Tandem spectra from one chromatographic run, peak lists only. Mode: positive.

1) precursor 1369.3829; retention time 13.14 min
[149.044,252] | [281.051,287] | [285.010,518] | [286.010,217] | [299.062,454] | [355.069,886] | [356.070,528] | [357.067,373] | [359.027,505] | [360.028,265] | [361.026,207] | [429.088,246] | [430.089,209] | [439.203,278] | [495.265,1000] | [551.328,645] | [607.390,620] | [663.452,979]

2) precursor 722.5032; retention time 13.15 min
[89.054,141] | [89.061,1000] | [95.924,33] | [133.089,772] | [177.100,46] | [177.115,125] | [221.141,38] | [283.180,89] | [327.209,757] | [343.879,39] | [397.284,513] | [398.287,639] | [439.216,38] | [495.279,135] | [551.338,78] | [607.407,78] | [663.335,41] | [663.464,90]

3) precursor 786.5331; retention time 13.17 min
[124.087,1000] | [383.140,41] | [439.204,168] | [495.266,445] | [551.328,251] | [607.391,237] | [663.453,202]

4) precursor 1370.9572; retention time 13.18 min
[149.044,88] | [281.052,72] | [285.010,159] | [299.062,142] | [355.070,310] | [356.070,149] | [357.067,117] | [359.028,170] | [360.028,83] | [371.101,74] | [429.089,89] | [430.090,67] | [439.203,214] | [495.266,839] | [551.329,615] | [607.392,624] | [663.454,1000] | [708.511,166]

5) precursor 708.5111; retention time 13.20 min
[383.147,82] | [439.211,341] | [495.189,34] | [495.274,1000] | [551.338,625] | [607.401,501] | [663.465,422] | [708.512,38]

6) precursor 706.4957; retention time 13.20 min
[383.147,93] | [439.211,371] | [495.274,1000] | [551.338,579] | [607.401,485] | [663.465,336]

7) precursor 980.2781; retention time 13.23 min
[149.045,577] | [167.055,205] | [221.085,562] | [225.043,393] | [239.095,398] | [281.052,473] | [282.052,185] | [285.010,248] | [299.062,1000] | [300.063,404] | [341.018,247] | [355.070,679] | [356.070,356] | [359.028,622] | [360.029,334] | [415.037,212] | [429.089,410] | [430.090,321]

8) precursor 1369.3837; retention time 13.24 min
[149.045,216] | [221.085,99] | [225.043,145] | [268.978,161] | [281.051,217] | [285.010,490] | [286.010,119] | [299.062,450] | [300.062,120] | [341.017,197] | [355.069,1000] | [356.069,342] | [359.027,557] | [360.028,166] | [371.100,188] | [372.100,83] | [429.088,296] | [430.088,150]

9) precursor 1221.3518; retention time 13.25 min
[149.044,233] | [225.042,148] | [268.978,169] | [281.051,216] | [285.009,484] | [286.009,164] | [299.061,446] | [300.062,150] | [341.017,226] | [355.069,1000] | [356.070,458] | [357.066,129] | [359.027,523] | [360.028,219] | [371.100,241] | [372.101,121] | [429.088,286] | [430.089,177]

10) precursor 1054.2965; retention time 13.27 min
[149.045,370] | [167.056,130] | [221.085,476] | [225.043,290] | [227.023,70] | [239.095,399] | [281.052,331] | [285.010,262] | [295.104,104] | [299.062,758] | [341.018,171] | [344.977,140] | [355.070,1000] | [359.029,433] | [415.037,209] | [418.996,92] | [429.089,277] | [503.108,123]

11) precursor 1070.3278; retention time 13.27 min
[149.045,148] | [167.055,49] | [221.084,40] | [223.064,90] | [225.043,101] | [268.978,143] | [281.052,151] | [285.010,418] | [299.062,396] | [341.018,198] | [344.976,39] | [355.069,1000] | [359.028,523] | [371.101,268] | [373.080,38] | [415.036,47] | [429.088,309] | [445.119,96]

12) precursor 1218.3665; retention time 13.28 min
[149.044,164] | [223.063,77] | [225.043,122] | [227.021,44] | [268.978,134] | [281.051,202] | [285.010,431] | [299.062,405] | [324.987,63] | [341.017,180] | [344.975,44] | [355.069,1000] | [359.027,538] | [371.100,227] | [373.081,48] | [415.038,51] | [429.088,335] | [445.119,74]

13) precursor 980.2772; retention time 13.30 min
[149.045,521] | [167.055,177] | [221.084,574] | [225.043,381] | [227.022,102] | [239.095,409] | [281.051,492] | [285.010,247] | [295.103,101] | [299.062,1000] | [341.018,279] | [344.976,196] | [355.069,743] | [359.028,704] | [415.036,276] | [418.995,86] | [429.088,567] | [503.107,234]

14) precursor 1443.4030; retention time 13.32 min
[149.044,248] | [221.084,125] | [225.043,173] | [268.978,186] | [281.051,247] | [285.010,517] | [286.010,150] | [299.062,437] | [300.063,142] | [341.018,215] | [355.070,1000] | [356.070,339] | [357.067,210] | [359.028,561] | [360.029,187] | [371.101,216] | [429.089,313] | [430.088,132]

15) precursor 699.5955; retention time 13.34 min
[83.086,66] | [85.102,101] | [89.006,51] | [97.102,89] | [105.002,1000] | [111.118,44] | [357.288,32] | [429.311,132] | [699.596,57]

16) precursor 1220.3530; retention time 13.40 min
[149.045,313] | [225.043,177] | [268.978,186] | [281.051,244] | [285.010,576] | [287.008,163] | [299.062,506] | [300.062,187] | [341.017,210] | [355.069,1000] | [356.070,469] | [357.067,392] | [359.028,637] | [360.028,247] | [361.025,247] | [371.100,254] | [429.088,311] | [430.089,164]

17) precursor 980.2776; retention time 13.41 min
[149.045,463] | [167.055,163] | [221.084,527] | [225.043,345] | [227.022,101] | [239.094,403] | [281.051,514] | [285.010,230] | [295.103,103] | [299.061,1000] | [341.017,265] | [344.975,176] | [355.069,752] | [359.027,688] | [415.036,275] | [418.994,84] | [429.088,562] | [503.106,241]

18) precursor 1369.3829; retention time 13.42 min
[149.044,331] | [281.051,226] | [285.010,527] | [286.010,218] | [287.007,215] | [299.062,521] | [300.062,228] | [301.059,209] | [341.018,201] | [355.069,1000] | [356.070,616] | [357.068,554] | [359.027,509] | [360.028,348] | [361.026,324] | [371.100,203] | [429.088,247] | [431.086,247]

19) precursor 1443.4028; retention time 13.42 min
[149.044,246] | [221.084,128] | [225.043,154] | [268.978,167] | [281.051,267] | [285.010,464] | [286.010,127] | [299.062,409] | [300.062,109] | [341.018,207] | [355.069,1000] | [356.070,305] | [357.067,170] | [359.028,550] | [360.028,189] | [371.101,197] | [429.088,275] | [430.089,146]

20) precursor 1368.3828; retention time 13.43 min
[149.044,182] | [221.084,94] | [223.063,64] | [225.043,142] | [239.094,65] | [268.978,141] | [281.051,198] | [285.010,455] | [299.062,434] | [324.987,65] | [341.017,204] | [344.976,64] | [355.069,1000] | [359.028,555] | [371.100,224] | [415.036,69] | [429.088,331] | [445.119,73]

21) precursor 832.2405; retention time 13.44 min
[91.057,52] | [149.045,186] | [167.055,84] | [221.084,290] | [225.043,134] | [239.095,211] | [268.979,67] | [281.051,219] | [285.010,207] | [299.062,485] | [341.018,77] | [344.976,91] | [355.070,1000] | [359.028,190] | [415.037,121] | [418.996,79] | [429.089,103] | [503.106,49]

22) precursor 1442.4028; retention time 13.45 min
[149.045,171] | [167.055,56] | [221.084,75] | [223.063,76] | [225.043,118] | [239.095,89] | [268.978,159] | [281.051,188] | [285.010,427] | [299.062,388] | [341.018,181] | [344.975,63] | [355.069,1000] | [359.028,525] | [371.100,202] | [415.037,63] | [429.088,340] | [445.119,77]

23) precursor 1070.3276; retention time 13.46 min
[149.044,204] | [268.978,121] | [281.051,216] | [285.010,457] | [286.011,132] | [299.062,460] | [300.062,117] | [341.017,147] | [355.069,1000] | [356.070,384] | [357.067,350] | [359.028,493] | [360.028,235] | [361.025,203] | [371.100,274] | [429.088,273] | [430.089,153] | [431.088,152]

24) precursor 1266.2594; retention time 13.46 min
[149.045,1000] | [167.055,329] | [221.085,705] | [225.043,322] | [239.095,526] | [299.062,306] | [418.995,326] | [460.953,382] | [534.970,462] | [535.973,283] | [668.954,263] | [669.956,294] | [788.889,398] | [789.892,433] | [877.958,294] | [951.978,285] | [966.029,256] | [1199.772,274]

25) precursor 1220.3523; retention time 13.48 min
[149.046,255] | [223.065,112] | [225.045,156] | [268.980,188] | [281.054,227] | [285.012,521] | [286.013,169] | [299.064,521] | [300.065,175] | [341.020,202] | [355.073,1000] | [356.073,508] | [357.071,123] | [359.031,566] | [360.032,262] | [371.104,234] | [429.092,328] | [430.093,197]

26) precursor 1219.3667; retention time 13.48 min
[149.044,178] | [223.064,110] | [225.043,147] | [268.979,128] | [281.052,211] | [285.010,479] | [286.011,143] | [299.062,427] | [300.063,138] | [341.018,203] | [355.069,1000] | [356.070,401] | [359.028,549] | [360.028,185] | [371.101,219] | [372.102,99] | [429.089,292] | [430.090,136]

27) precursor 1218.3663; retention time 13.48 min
[149.044,193] | [167.055,68] | [221.084,70] | [223.062,63] | [225.043,133] | [227.023,46] | [268.978,175] | [281.051,229] | [285.010,505] | [299.062,482] | [324.986,54] | [341.017,188] | [355.069,1000] | [359.028,558] | [371.100,269] | [415.035,63] | [429.088,343] | [445.120,87]

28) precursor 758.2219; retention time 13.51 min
[91.057,80] | [149.045,378] | [167.055,163] | [221.085,288] | [225.043,162] | [227.022,60] | [239.095,197] | [281.051,521] | [283.030,42] | [285.010,96] | [299.062,1000] | [341.018,224] | [344.976,217] | [355.069,317] | [359.028,539] | [415.036,295] | [429.088,322] | [503.107,239]

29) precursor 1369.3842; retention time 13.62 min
[149.044,273] | [225.043,159] | [268.978,160] | [281.051,242] | [285.010,539] | [286.010,124] | [299.062,506] | [300.062,128] | [341.017,204] | [355.069,1000] | [356.070,335] | [357.067,226] | [359.028,573] | [360.028,207] | [361.026,135] | [371.100,197] | [429.088,290] | [430.089,128]

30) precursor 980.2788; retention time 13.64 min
[149.045,499] | [167.055,176] | [221.085,550] | [225.043,354] | [227.022,103] | [239.095,398] | [281.051,515] | [285.010,252] | [295.104,94] | [299.062,1000] | [341.018,260] | [344.976,193] | [355.070,742] | [359.028,703] | [415.037,275] | [418.995,97] | [429.089,605] | [503.107,244]

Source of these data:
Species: Amycolatopsis japonicum
MS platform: Orbitrap ID-X
Preparation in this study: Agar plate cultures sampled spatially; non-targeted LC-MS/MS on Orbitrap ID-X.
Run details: setting: agar plate
Dataset: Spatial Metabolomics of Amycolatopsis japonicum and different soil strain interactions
